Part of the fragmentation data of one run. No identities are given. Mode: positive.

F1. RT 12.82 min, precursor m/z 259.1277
x=45.0348 | relInt=7
x=89.0589 | relInt=13
x=133.0854 | relInt=7
x=166.0657 | relInt=24
x=167.0725 | relInt=100
x=168.0761 | relInt=13
x=181.0768 | relInt=4
x=229.1332 | relInt=8
x=256.2628 | relInt=53
x=257.2664 | relInt=36

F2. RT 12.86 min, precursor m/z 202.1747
x=105.0700 | relInt=58
x=107.0862 | relInt=25
x=119.0861 | relInt=35
x=131.0859 | relInt=54
x=133.1011 | relInt=52
x=145.1023 | relInt=100
x=147.1185 | relInt=42
x=156.1750 | relInt=25
x=159.1168 | relInt=40
x=187.1479 | relInt=52

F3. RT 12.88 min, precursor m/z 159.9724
x=84.0812 | relInt=10
x=88.0752 | relInt=19
x=98.0597 | relInt=9
x=99.0885 | relInt=8
x=105.0691 | relInt=10
x=131.1182 | relInt=100
x=131.9745 | relInt=11
x=147.9695 | relInt=9
x=149.9842 | relInt=10
x=158.1536 | relInt=8

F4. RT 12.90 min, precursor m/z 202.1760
x=95.0852 | relInt=51
x=105.0699 | relInt=50
x=120.0928 | relInt=32
x=131.0856 | relInt=56
x=131.9741 | relInt=31
x=133.1016 | relInt=41
x=145.1001 | relInt=100
x=147.1159 | relInt=32
x=159.1166 | relInt=43
x=187.1464 | relInt=43

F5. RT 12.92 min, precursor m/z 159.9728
x=84.0684 | relInt=11
x=84.0792 | relInt=15
x=88.0759 | relInt=20
x=102.0906 | relInt=14
x=108.9589 | relInt=9
x=131.1181 | relInt=100
x=131.9739 | relInt=13
x=132.1212 | relInt=14
x=144.0936 | relInt=14
x=158.1540 | relInt=10

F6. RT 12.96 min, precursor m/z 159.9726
x=57.0703 | relInt=15
x=88.0759 | relInt=19
x=97.9693 | relInt=17
x=102.0913 | relInt=19
x=110.0701 | relInt=12
x=129.1029 | relInt=12
x=131.1178 | relInt=100
x=131.9738 | relInt=12
x=149.9836 | relInt=27
x=158.0954 | relInt=15

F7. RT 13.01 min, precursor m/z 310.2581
x=89.0595 | relInt=17
x=101.0598 | relInt=75
x=103.0734 | relInt=15
x=106.0646 | relInt=100
x=133.0851 | relInt=22
x=146.0966 | relInt=16
x=151.0966 | relInt=13
x=239.1491 | relInt=11
x=308.2379 | relInt=12
x=308.2910 | relInt=21

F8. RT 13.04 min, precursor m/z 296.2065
x=83.0854 | relInt=13
x=87.0445 | relInt=16
x=103.0388 | relInt=14
x=183.1027 | relInt=14
x=195.1241 | relInt=15
x=213.1142 | relInt=12
x=228.1412 | relInt=16
x=240.1378 | relInt=100
x=241.1410 | relInt=37
x=294.2777 | relInt=14

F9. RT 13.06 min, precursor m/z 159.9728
x=57.0719 | relInt=9
x=88.0759 | relInt=12
x=102.0915 | relInt=12
x=108.9577 | relInt=22
x=113.1086 | relInt=15
x=126.9688 | relInt=23
x=131.1180 | relInt=100
x=131.9752 | relInt=11
x=154.9658 | relInt=11
x=158.1529 | relInt=24

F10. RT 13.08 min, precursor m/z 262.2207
x=119.0853 | relInt=24
x=121.1015 | relInt=16
x=147.1173 | relInt=17
x=161.1321 | relInt=23
x=167.0723 | relInt=17
x=178.1600 | relInt=37
x=203.1796 | relInt=100
x=204.1836 | relInt=17
x=259.1230 | relInt=15
x=260.1280 | relInt=26

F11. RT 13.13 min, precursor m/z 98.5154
x=55.0170 | relInt=4
x=55.9438 | relInt=4
x=59.0608 | relInt=100
x=87.0047 | relInt=10

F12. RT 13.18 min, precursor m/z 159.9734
x=84.0818 | relInt=11
x=88.0744 | relInt=19
x=102.0894 | relInt=19
x=107.0885 | relInt=12
x=108.9621 | relInt=15
x=131.1179 | relInt=100
x=131.9738 | relInt=49
x=133.9691 | relInt=11
x=151.9825 | relInt=11
x=158.1551 | relInt=15

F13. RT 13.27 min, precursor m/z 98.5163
x=56.0507 | relInt=7
x=59.0607 | relInt=100
x=62.9270 | relInt=5
x=70.0662 | relInt=4
x=70.9426 | relInt=4
x=71.0724 | relInt=5
x=72.9385 | relInt=5
x=84.0026 | relInt=5
x=87.0031 | relInt=12
x=96.0082 | relInt=5

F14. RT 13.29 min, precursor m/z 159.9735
x=60.0465 | relInt=9
x=69.0684 | relInt=10
x=71.0845 | relInt=11
x=88.0747 | relInt=12
x=100.1118 | relInt=9
x=108.9584 | relInt=15
x=131.1173 | relInt=100
x=131.9763 | relInt=29
x=149.9845 | relInt=37
x=158.1522 | relInt=15

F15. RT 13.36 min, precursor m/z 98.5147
x=59.0604 | relInt=100
x=87.0045 | relInt=15

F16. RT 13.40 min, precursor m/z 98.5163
x=59.0603 | relInt=100
x=60.0451 | relInt=9
x=81.9353 | relInt=5
x=87.0040 | relInt=24
x=90.9479 | relInt=5

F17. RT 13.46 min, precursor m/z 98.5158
x=59.0606 | relInt=100
x=73.0636 | relInt=7
x=80.0494 | relInt=6
x=84.0040 | relInt=6
x=87.0031 | relInt=7
x=96.0092 | relInt=8

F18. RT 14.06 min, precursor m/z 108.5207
x=72.9385 | relInt=7
x=77.9988 | relInt=6
x=87.0039 | relInt=100
x=88.0050 | relInt=4
x=90.9473 | relInt=5
x=96.0091 | relInt=50
x=97.0094 | relInt=47
x=106.0154 | relInt=20

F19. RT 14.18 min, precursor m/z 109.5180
x=72.9369 | relInt=4
x=86.0072 | relInt=5
x=87.0039 | relInt=100
x=88.0046 | relInt=13
x=96.0091 | relInt=51
x=97.0095 | relInt=74
x=98.0069 | relInt=16
x=99.9483 | relInt=7
x=106.0147 | relInt=43
x=107.0124 | relInt=17

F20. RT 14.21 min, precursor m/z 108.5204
x=55.0413 | relInt=4
x=57.9348 | relInt=4
x=86.0063 | relInt=9
x=87.0039 | relInt=100
x=88.0042 | relInt=8
x=96.0093 | relInt=49
x=97.0097 | relInt=66
x=106.0147 | relInt=56
x=107.0125 | relInt=6

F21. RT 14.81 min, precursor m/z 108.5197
x=86.0061 | relInt=8
x=87.0041 | relInt=100
x=88.0035 | relInt=9
x=96.0095 | relInt=43
x=97.0095 | relInt=87
x=106.0153 | relInt=43

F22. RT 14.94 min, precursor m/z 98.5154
x=56.0502 | relInt=5
x=59.0607 | relInt=100
x=60.0426 | relInt=4
x=68.9927 | relInt=10
x=72.9371 | relInt=11
x=87.0032 | relInt=16
x=90.9487 | relInt=13
x=95.0058 | relInt=5
x=96.0108 | relInt=4
x=97.0090 | relInt=10

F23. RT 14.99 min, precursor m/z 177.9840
x=91.0537 | relInt=100
x=95.9731 | relInt=46
x=119.0518 | relInt=42
x=119.0834 | relInt=27
x=123.9663 | relInt=26
x=124.9730 | relInt=28
x=129.9784 | relInt=36
x=148.9770 | relInt=35
x=175.9846 | relInt=23
x=176.1427 | relInt=56

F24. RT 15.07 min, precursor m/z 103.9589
x=58.0649 | relInt=22
x=59.0604 | relInt=100
x=60.0435 | relInt=6
x=60.0637 | relInt=17
x=62.9290 | relInt=26
x=64.9275 | relInt=9
x=74.0963 | relInt=13
x=98.9501 | relInt=14
x=100.9487 | relInt=9
x=102.1275 | relInt=50

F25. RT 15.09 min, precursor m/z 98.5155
x=56.0496 | relInt=6
x=57.0447 | relInt=8
x=59.0605 | relInt=100
x=60.0441 | relInt=4
x=87.0038 | relInt=4

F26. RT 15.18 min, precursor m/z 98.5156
x=56.0501 | relInt=7
x=57.0453 | relInt=12
x=58.0653 | relInt=4
x=59.0602 | relInt=100
x=60.0444 | relInt=4
x=87.0043 | relInt=18
x=96.0097 | relInt=9
x=97.0091 | relInt=4

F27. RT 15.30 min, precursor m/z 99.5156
x=56.9649 | relInt=90
x=57.0450 | relInt=15
x=57.9350 | relInt=20
x=59.0605 | relInt=100
x=60.0447 | relInt=13
x=79.0178 | relInt=12
x=88.0233 | relInt=33
x=97.0094 | relInt=54
x=97.0283 | relInt=14
x=98.0072 | relInt=39

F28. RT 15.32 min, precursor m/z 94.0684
x=58.9975 | relInt=10
x=59.9301 | relInt=14
x=69.0271 | relInt=16
x=71.0289 | relInt=55
x=72.0279 | relInt=8
x=77.0082 | relInt=10
x=80.0345 | relInt=65
x=81.0335 | relInt=13
x=82.0137 | relInt=9
x=94.0651 | relInt=100

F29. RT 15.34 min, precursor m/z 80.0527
x=53.0387 | relInt=21
x=56.9649 | relInt=59
x=57.9346 | relInt=6
x=58.9980 | relInt=3
x=74.9760 | relInt=3
x=77.0073 | relInt=3
x=80.0493 | relInt=100

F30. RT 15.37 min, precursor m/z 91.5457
x=56.9648 | relInt=89
x=57.9348 | relInt=100
x=59.9302 | relInt=42
x=71.0290 | relInt=12
x=72.9370 | relInt=13
x=74.9375 | relInt=10
x=80.0341 | relInt=15
x=84.0028 | relInt=9
x=87.0040 | relInt=11
x=88.0041 | relInt=11

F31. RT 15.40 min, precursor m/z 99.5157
x=56.9648 | relInt=100
x=57.9349 | relInt=17
x=59.9305 | relInt=6
x=71.9518 | relInt=4
x=79.0178 | relInt=9
x=88.0231 | relInt=33
x=97.0095 | relInt=14
x=97.0285 | relInt=8
x=98.0073 | relInt=7

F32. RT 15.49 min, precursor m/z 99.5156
x=56.9648 | relInt=100
x=57.9347 | relInt=21
x=59.0604 | relInt=5
x=59.9301 | relInt=6
x=71.9519 | relInt=6
x=79.0177 | relInt=11
x=88.0231 | relInt=36
x=97.0095 | relInt=23
x=97.0285 | relInt=12
x=98.0074 | relInt=12

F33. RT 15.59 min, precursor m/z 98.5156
x=56.9648 | relInt=100
x=57.9348 | relInt=25
x=59.0602 | relInt=13
x=72.9377 | relInt=14
x=87.0042 | relInt=54
x=88.0045 | relInt=12
x=88.0230 | relInt=17
x=90.9471 | relInt=15
x=96.0090 | relInt=22
x=97.0095 | relInt=83

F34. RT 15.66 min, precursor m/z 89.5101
x=55.9344 | relInt=31
x=56.9649 | relInt=61
x=57.9349 | relInt=31
x=59.9302 | relInt=13
x=60.0444 | relInt=5
x=72.9371 | relInt=41
x=81.9377 | relInt=12
x=86.0066 | relInt=5
x=87.0039 | relInt=100
x=88.0042 | relInt=5

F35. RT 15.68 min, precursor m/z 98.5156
x=55.9346 | relInt=21
x=56.9648 | relInt=84
x=57.9350 | relInt=20
x=59.0602 | relInt=12
x=72.9371 | relInt=22
x=87.0039 | relInt=100
x=88.0231 | relInt=16
x=90.9477 | relInt=24
x=96.0092 | relInt=54
x=97.0096 | relInt=28

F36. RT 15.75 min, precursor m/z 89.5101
x=55.9344 | relInt=35
x=56.9648 | relInt=25
x=57.9347 | relInt=7
x=70.9414 | relInt=5
x=71.9292 | relInt=10
x=72.9370 | relInt=88
x=81.9373 | relInt=15
x=86.0065 | relInt=7
x=87.0041 | relInt=100

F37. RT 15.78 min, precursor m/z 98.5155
x=55.9344 | relInt=30
x=56.9650 | relInt=33
x=71.9526 | relInt=11
x=72.9372 | relInt=29
x=81.9375 | relInt=6
x=87.0038 | relInt=100
x=89.9635 | relInt=14
x=90.9477 | relInt=38
x=96.0091 | relInt=60
x=97.0091 | relInt=22

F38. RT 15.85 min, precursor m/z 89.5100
x=55.9344 | relInt=32
x=56.9648 | relInt=14
x=57.9348 | relInt=6
x=70.9418 | relInt=6
x=71.9292 | relInt=10
x=72.9370 | relInt=100
x=81.9372 | relInt=17
x=86.0062 | relInt=6
x=87.0041 | relInt=86

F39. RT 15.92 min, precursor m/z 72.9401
x=55.9347 | relInt=100
x=57.9354 | relInt=35
x=59.9290 | relInt=13
x=65.9256 | relInt=6
x=67.5103 | relInt=14
x=68.5255 | relInt=15
x=71.0285 | relInt=53
x=72.9387 | relInt=7

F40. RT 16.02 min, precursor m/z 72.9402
x=49.9868 | relInt=10
x=54.9375 | relInt=15
x=55.9352 | relInt=100
x=56.9642 | relInt=20
x=57.9359 | relInt=18
x=58.9985 | relInt=11
x=59.9321 | relInt=24
x=67.0300 | relInt=16
x=71.0302 | relInt=14
x=72.9373 | relInt=18

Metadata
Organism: Psiadia lucida
Preparation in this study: Plant extracts in hexane or methanol; LC-MS/MS with collision energies of 20 and 40 eV; different injection volumes.
Run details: extract: hexane extract
Data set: LC-MS/MS analysis of Psiadia lucida from Madagascar
Keywords: Psiadia, lucida, Madagascar
